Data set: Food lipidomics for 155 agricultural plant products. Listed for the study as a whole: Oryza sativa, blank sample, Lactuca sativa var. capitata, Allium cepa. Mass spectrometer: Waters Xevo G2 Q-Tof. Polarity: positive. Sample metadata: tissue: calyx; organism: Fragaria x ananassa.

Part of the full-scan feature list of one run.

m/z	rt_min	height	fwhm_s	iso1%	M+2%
734.737	9.17	9.0e2	5	-	-
856.817	9.17	8.0e2	7	57	-
890.828	9.17	7.2e2	12	-	-
711.682	9.17	5.5e2	11	-	-
712.689	9.17	4.3e2	6	-	-
842.807	9.17	4.2e2	8	-	-
783.736	9.17	3.7e2	7	-	-
869.805	9.18	1.6e3	8	-	-
279.229	9.18	1.1e3	6	-	-
1353.362	9.18	8.3e2	8	-	-
170.129	9.18	8.0e2	55	-	-
834.741	9.18	7.9e2	6	-	-
1351.387	9.18	7.8e2	6	-	-
711.698	9.18	4.2e2	6	-	-
852.789	9.20	8.1e2	4	-	-
921.845	9.20	7.9e2	5	-	-
961.872	9.20	4.5e2	7	81	-
171.147	9.20	4.2e2	8	-	-
890.813	9.20	3.8e2	5	-	-
855.798	9.22	1.2e3	6	-	-
710.678	9.22	1.1e3	8	-	-
1006.845	9.22	1.0e3	9	-	-
920.856	9.22	7.1e2	7	-	-
536.437	9.22	5.5e2	13	-	-
111.092	9.22	5.4e2	34	-	-
709.677	9.22	3.9e2	14	-	-
392.290	9.22	3.3e2	10	-	-
966.850	9.24	1.7e3	7	55	24
689.622	9.24	1.3e3	8	41	-
1021.894	9.24	1.2e3	7	76	-
708.661	9.24	1.1e3	12	-	-
997.806	9.24	1.1e3	6	-	-
1019.879	9.24	9.3e2	16	-	-
1108.947	9.24	6.5e2	8	-	-
427.378	9.24	5.3e2	17	-	-
1022.849	9.24	3.8e2	10	-	-
1264.088	9.24	3.3e2	19	-	-
1020.874	9.25	1.4e3	10	-	-
1007.867	9.25	5.6e2	9	-	-
1062.889	9.25	3.9e2	13	54	-
691.635	9.25	3.8e2	8	-	-
395.362	9.26	7.4e2	11	-	-
1082.714	9.26	6.7e2	5	-	-
1023.867	9.26	6.7e2	8	-	-
1109.933	9.26	5.2e2	4	-	-
975.787	9.26	4.4e2	5	-	-
976.832	9.26	4.2e2	11	-	-
167.034	9.26	3.7e2	8	-	-
271.241	9.26	3.6e2	11	-	-
853.810	9.27	1.2e3	8	-	-
1276.289	9.27	7.0e2	6	-	-
998.783	9.27	6.2e2	5	-	-
868.797	9.27	4.5e2	6	-	-
1007.853	9.27	3.5e2	9	-	-
338.341	9.27	3.3e2	22	-	-
1083.723	9.28	7.4e2	9	-	-
1275.265	9.28	6.1e2	4	-	-
976.847	9.28	4.9e2	9	-	-
203.176	9.28	4.8e2	11	-	-
1383.261	9.28	3.4e2	9	-	-
677.618	9.30	1.6e3	16	53	-
1397.278	9.30	1.1e3	6	134	44
175.147	9.30	5.4e2	6	-	-
842.762	9.30	4.6e2	11	-	-
948.891	9.30	3.7e2	6	-	-
677.633	9.33	8.4e2	13	-	-
243.212	9.33	8.1e2	6	-	-
872.581	9.33	7.7e2	10	-	-
190.958	9.33	7.5e2	27	-	-
229.196	9.33	3.5e2	10	-	-
1029.887	9.35	2.0e3	7	98	-
1046.905	9.35	1.8e3	9	87	48
1359.273	9.35	1.7e3	14	-	-
783.518	9.35	1.2e3	7	-	-
781.740	9.35	1.0e3	8	43	-
188.955	9.35	7.5e2	8	-	-
1031.870	9.35	6.3e2	9	-	-
1376.208	9.35	4.3e2	9	-	-
369.348	9.35	3.2e2	10	-	-
1018.865	9.37	1.6e3	15	-	-
762.774	9.37	6.6e2	8	-	-
414.406	9.37	6.6e2	7	-	-
699.604	9.37	5.5e2	13	-	-
695.441	9.37	4.8e2	6	-	-
745.744	9.37	4.2e2	9	-	-
735.668	9.40	1.4e3	9	-	-
916.808	9.40	7.6e2	8	-	-
842.802	9.40	6.3e2	9	-	-
279.158	9.40	4.8e2	13	-	-
171.148	9.40	4.7e2	8	-	-
884.786	9.40	4.2e2	6	-	-
1019.849	9.42	1.3e3	6	-	-
844.784	9.42	8.8e2	7	-	-
1045.872	9.42	4.9e2	7	-	-
128.108	9.42	3.9e2	9	-	-
843.784	9.42	3.5e2	10	-	-
720.739	9.43	6.7e2	6	-	-
719.731	9.43	6.4e2	8	-	-
188.961	9.43	5.3e2	5	-	-
183.151	9.43	4.7e2	11	-	-
1044.900	9.43	4.2e2	8	-	-
821.799	9.43	4.0e2	6	-	-
701.719	9.43	3.3e2	8	-	-
883.815	9.43	3.2e2	7	-	-
139.124	9.44	4.2e2	13	-	-
1060.896	9.44	3.2e2	13	-	-
1018.853	9.46	1.9e3	5	-	-
966.866	9.47	1.4e3	5	54	-
871.560	9.47	1.0e3	3	-	-
981.838	9.47	5.7e2	4	-	-
867.805	9.47	4.5e2	8	-	-
536.440	9.47	4.0e2	5	-	-
169.135	9.48	8.8e2	4	-	-
147.928	9.48	5.3e2	5	-	-
871.813	9.48	5.2e2	5	-	-
1330.217	9.48	5.0e2	3	-	-
972.884	9.48	4.1e2	4	-	-
752.721	9.48	3.6e2	10	-	-
1006.865	9.48	1.8e3	5	-	-
682.638	9.48	8.1e2	5	-	-
1021.884	9.48	5.0e2	3	-	-
1044.876	9.48	3.6e2	3	-	-
980.861	9.49	1.6e3	6	80	-
231.212	9.49	8.6e2	1	-	-
1023.905	9.49	8.1e2	6	-	-
858.821	9.49	7.0e2	3	-	-
968.879	9.49	5.6e2	4	-	-
1020.858	9.49	5.1e2	1	-	-
967.820	9.49	4.3e2	3	-	-
856.804	9.49	1.3e3	4	-	-
994.863	9.49	6.3e2	1	-	-
151.128	9.49	4.1e2	1	-	-
692.635	9.49	3.9e2	2	-	-
710.680	9.49	3.7e2	2	-	-
167.036	9.49	3.7e2	7	-	-
724.688	9.49	3.5e2	2	-	-
1007.864	9.49	1.7e3	5	39	-
1046.917	9.49	4.2e2	1	-	-
1050.928	9.49	3.9e2	6	-	-
203.180	9.50	7.1e2	1	-	-
1331.247	9.50	6.6e2	4	-	-
794.823	9.50	4.6e2	2	-	-
908.823	9.50	4.1e2	4	-	-
871.568	9.50	1.5e3	7	-	-
1022.896	9.50	1.5e3	7	-	-
966.843	9.50	1.0e3	2	-	-
738.727	9.50	8.1e2	3	-	-
1347.287	9.50	6.0e2	2	-	-
128.106	9.50	5.2e2	1	-	-
1348.272	9.50	4.6e2	5	76	-
1009.886	9.50	4.1e2	2	-	-
1049.927	9.50	3.5e2	2	-	-
816.770	9.50	3.3e2	6	-	-
846.799	9.50	3.2e2	2	-	-
391.282	9.51	1.3e3	37	36	-
760.792	9.51	1.3e3	4	-	-
859.806	9.51	8.2e2	4	-	-
1007.838	9.51	7.4e2	2	-	-
170.122	9.51	5.5e2	2	-	-
1064.916	9.51	4.2e2	2	-	-
941.855	9.51	3.2e2	5	-	-
981.856	9.51	9.1e2	3	29	-
1032.875	9.51	6.2e2	6	-	-
327.306	9.51	4.2e2	2	-	-
114.093	9.51	3.2e2	16	-	-
836.864	9.52	1.0e3	3	-	-
1074.929	9.52	7.0e2	1	-	-
860.802	9.52	5.8e2	5	-	-
967.845	9.52	4.7e2	3	-	-
761.790	9.52	3.3e2	3	-	-
682.645	9.53	8.0e2	5	-	-
271.240	9.53	6.2e2	2	-	-
892.846	9.53	3.9e2	3	80	-
993.833	9.53	3.5e2	4	-	-
867.822	9.53	3.2e2	2	67	-
830.786	9.54	1.4e3	2	-	-
737.690	9.54	4.5e2	2	-	-
824.760	9.54	4.3e2	2	-	-
203.184	9.54	4.0e2	3	-	-
155.119	9.54	3.7e2	5	-	-
111.090	9.54	3.4e2	4	-	-
285.257	9.54	3.3e2	3	-	-
1426.382	9.54	7.3e2	3	92	-
1332.250	9.54	5.7e2	1	-	-
940.846	9.54	4.9e2	3	-	-
1010.901	9.54	4.9e2	4	-	-
1032.904	9.54	4.0e2	2	-	-
1046.888	9.54	3.7e2	5	62	-
872.574	9.54	1.3e3	3	-	-
760.802	9.54	8.5e2	1	-	-
766.725	9.54	6.0e2	6	-	-
835.854	9.54	5.6e2	2	-	-
1330.262	9.54	4.1e2	3	-	-
837.868	9.54	3.6e2	3	-	-
708.663	9.55	9.7e2	6	66	-
856.787	9.55	6.1e2	3	-	-
872.598	9.55	5.9e2	3	-	-
1429.417	9.55	4.3e2	3	-	-
1425.416	9.55	3.6e2	4	-	-
768.747	9.55	6.8e2	2	-	-
191.184	9.55	4.3e2	4	-	-
245.229	9.55	4.2e2	1	-	-
909.841	9.55	4.0e2	2	-	-
169.135	9.56	1.0e3	6	-	-
971.836	9.56	5.7e2	3	-	-
1009.901	9.56	5.0e2	2	-	-
205.197	9.56	4.6e2	6	-	-
155.124	9.56	3.6e2	2	-	-
1424.395	9.56	5.5e2	5	-	-
909.637	9.56	5.4e2	2	-	-
836.768	9.56	4.8e2	3	-	-
398.393	9.56	3.7e2	2	-	-
301.217	9.56	3.7e2	7	-	-
128.108	9.57	6.0e2	3	-	-
1428.370	9.57	5.8e2	6	-	-
171.152	9.57	5.7e2	2	-	-
411.401	9.57	1.2e3	2	-	-
111.094	9.57	6.5e2	3	-	-
125.108	9.57	6.4e2	6	-	-
188.959	9.58	8.4e2	13	-	-
892.831	9.58	5.0e2	3	-	-
873.574	9.58	4.0e2	2	-	-
205.193	9.58	3.3e2	2	-	-
1427.398	9.58	5.4e2	3	-	-
1425.373	9.58	3.8e2	2	-	-
885.837	9.58	3.6e2	3	-	-
1021.896	9.58	6.5e2	2	-	-
880.814	9.58	3.8e2	5	-	-
931.845	9.59	1.4e3	5	43	-
857.736	9.59	6.4e2	2	-	-
1048.923	9.59	5.6e2	2	-	-
956.890	9.59	4.8e2	2	-	-
129.103	9.59	4.5e2	6	-	-
1022.888	9.59	8.7e2	3	-	-
845.795	9.59	3.9e2	3	-	-
819.772	9.59	3.2e2	2	-	-
391.284	9.60	1.4e3	4	-	-
696.665	9.60	1.1e3	7	-	-
427.378	9.60	5.9e2	2	-	-
386.398	9.60	3.4e2	1	-	-
957.868	9.60	1.3e3	5	-	-
766.753	9.60	6.6e2	3	-	-
708.670	9.60	6.1e2	2	-	-
863.807	9.60	4.3e2	4	-	-
846.790	9.60	4.2e2	2	-	-
412.391	9.60	3.6e2	3	-	-
1052.893	9.60	3.4e2	3	-	-
279.163	9.60	3.3e2	3	-	-
1292.116	9.60	3.2e2	3	-	-
1009.916	9.61	6.4e2	4	-	-
167.032	9.61	5.2e2	4	-	-
892.811	9.61	4.3e2	2	-	-
972.864	9.61	4.0e2	2	-	-
777.796	9.61	3.8e2	2	-	-
956.865	9.62	1.9e3	5	-	-
694.654	9.62	7.5e2	2	-	-
170.135	9.62	5.5e2	2	-	-
944.878	9.62	4.7e2	2	-	-
958.873	9.62	4.4e2	5	-	-
871.563	9.62	1.2e3	5	-	-
171.147	9.62	5.2e2	2	-	-
682.652	9.62	3.8e2	5	-	-
1062.883	9.62	4.9e2	3	-	-
1095.765	9.62	4.1e2	4	-	-
1008.945	9.62	3.9e2	2	-	-
191.175	9.62	3.3e2	3	-	-
170.130	9.63	1.0e3	16	-	-
967.852	9.63	7.2e2	3	-	-
301.211	9.63	4.7e2	3	-	-
1292.085	9.63	4.6e2	4	-	-
1149.996	9.63	4.3e2	8	-	-
1097.759	9.63	4.3e2	4	-	-
1048.929	9.64	1.2e3	2	-	-
169.138	9.64	7.7e2	6	-	-
930.835	9.64	7.4e2	5	-	-
1035.923	9.64	4.5e2	3	-	-
1032.924	9.65	1.2e3	7	-	-
1047.914	9.65	9.0e2	4	-	-
948.877	9.65	4.7e2	7	-	-
926.830	9.65	4.5e2	2	-	-
897.831	9.66	1.7e3	5	-	-
1033.905	9.66	1.1e3	5	-	-
861.757	9.66	1.1e3	6	69	-
536.432	9.66	6.6e2	3	-	-
170.127	9.67	7.5e2	7	-	-
870.815	9.67	5.7e2	5	54	-
1050.925	9.67	5.6e2	4	-	-
1073.933	9.67	3.7e2	5	-	-
1034.893	9.69	8.1e2	9	-	-
883.801	9.69	3.6e2	6	-	-
745.740	9.69	3.5e2	6	-	-
975.929	9.69	3.2e2	6	-	-
766.742	9.70	9.8e2	7	44	-
1162.969	9.70	9.7e2	7	61	-
880.835	9.70	8.7e2	10	-	-
1129.902	9.70	4.9e2	7	89	-
762.759	9.72	9.1e2	5	-	-
882.826	9.72	7.7e2	11	-	-
694.647	9.72	5.0e2	9	-	-
1004.862	9.72	4.1e2	5	69	-
1051.929	9.72	3.6e2	3	-	-
834.797	9.72	3.4e2	6	-	-
1041.809	9.73	4.9e2	2	-	-
1009.930	9.73	3.2e2	2	-	-
1111.749	9.74	1.6e3	5	-	-
1109.751	9.74	1.3e3	4	49	-
1025.831	9.74	1.1e3	8	66	41
1088.921	9.74	8.4e2	7	-	-
769.744	9.74	8.2e2	6	-	-
191.180	9.74	4.7e2	5	-	-
1034.939	9.74	4.4e2	6	-	-
171.152	9.74	3.5e2	7	-	-
155.117	9.74	3.5e2	2	-	-
1074.909	9.74	3.2e2	8	-	-
880.821	9.74	1.1e3	10	41	-
1090.938	9.74	6.8e2	9	48	-
1049.936	9.74	6.4e2	6	-	-
832.802	9.74	5.1e2	5	-	-
995.870	9.74	3.7e2	5	-	-
871.575	9.75	1.0e3	6	-	-
1024.905	9.75	7.9e2	5	-	-
1076.910	9.75	6.9e2	4	-	-
1074.958	9.75	5.1e2	6	108	-
908.840	9.75	5.1e2	7	-	-
1021.751	9.75	4.8e2	5	-	-
1089.919	9.76	7.0e2	3	-	-
767.741	9.76	5.9e2	11	-	-
147.930	9.76	5.8e2	5	-	-
217.195	9.76	5.4e2	7	-	-
907.854	9.76	4.7e2	5	-	-
852.770	9.77	4.6e2	3	-	-
934.843	9.77	3.4e2	6	-	-
982.877	9.78	1.1e3	3	-	-
1109.730	9.78	7.4e2	5	-	-
710.667	9.78	3.3e2	5	-	-
906.843	9.79	1.1e3	7	-	-
1087.902	9.79	3.9e2	4	-	-
1111.738	9.80	8.7e2	3	-	-
423.393	9.80	6.6e2	3	-	-
1129.909	9.80	6.1e2	7	-	-
128.109	9.80	4.8e2	5	-	-
1058.929	9.80	4.7e2	4	-	-
299.277	9.80	4.0e2	5	-	-
1020.713	9.80	3.6e2	6	-	-
424.404	9.80	3.2e2	4	-	-
1129.921	9.81	6.9e2	8	-	-
149.024	9.82	7.1e2	95	-	-
984.909	9.82	3.7e2	3	-	-
839.764	9.82	3.3e2	4	-	-
423.397	9.83	9.4e2	3	-	-
1318.303	9.83	3.7e2	3	-	-
936.865	9.83	3.4e2	9	-	-
945.878	9.84	5.8e2	3	-	-
299.272	9.84	4.1e2	7	-	-
670.651	9.84	3.7e2	4	-	-
944.863	9.85	6.4e2	8	-	-
392.289	9.85	3.8e2	6	-	-
1057.924	9.85	9.2e2	4	-	-
1048.912	9.85	8.5e2	2	-	-
853.795	9.85	5.2e2	2	-	-
167.032	9.85	4.7e2	4	-	-
880.808	9.85	4.4e2	2	-	-
898.845	9.85	4.2e2	4	-	-
769.739	9.86	1.7e3	2	-	-
697.652	9.86	8.7e2	3	-	-
188.953	9.86	8.5e2	2	-	-
147.932	9.86	8.0e2	15	-	-
149.933	9.86	6.4e2	3	-	-
807.801	9.86	5.8e2	7	-	-
1318.353	9.86	3.7e2	2	-	-
982.879	9.86	3.6e2	1	-	-
1259.331	9.86	6.8e2	1	-	-
593.589	9.86	3.6e2	5	-	-
944.876	9.87	8.8e2	2	-	-
970.889	9.87	8.0e2	3	-	-
780.746	9.87	4.8e2	3	66	-
911.838	9.87	3.7e2	3	-	-
806.801	9.87	1.0e3	4	-	-
1039.004	9.87	3.9e2	4	-	-
338.340	9.87	3.6e2	5	-	-
945.863	9.87	3.4e2	3	-	-
697.684	9.88	8.3e2	4	-	-
1092.937	9.88	5.0e2	2	-	-
945.885	9.88	5.2e2	1	-	-
846.800	9.88	8.5e2	2	-	-
1061.917	9.88	6.0e2	2	-	-
848.823	9.88	3.9e2	3	-	-
832.830	9.88	3.9e2	3	-	-
973.891	9.88	3.3e2	2	-	-
906.853	9.89	6.1e2	2	-	-
128.105	9.89	5.1e2	2	-	-
392.282	9.89	4.5e2	1	-	-
139.123	9.89	3.7e2	8	-	-
1317.294	9.89	5.3e2	2	-	-
1039.972	9.89	3.3e2	2	-	-
714.506	9.90	6.3e2	2	-	-
391.283	9.90	1.6e3	18	-	-
832.813	9.90	5.8e2	5	-	-
1499.408	9.90	5.0e2	3	-	-
867.819	9.90	4.2e2	2	-	-
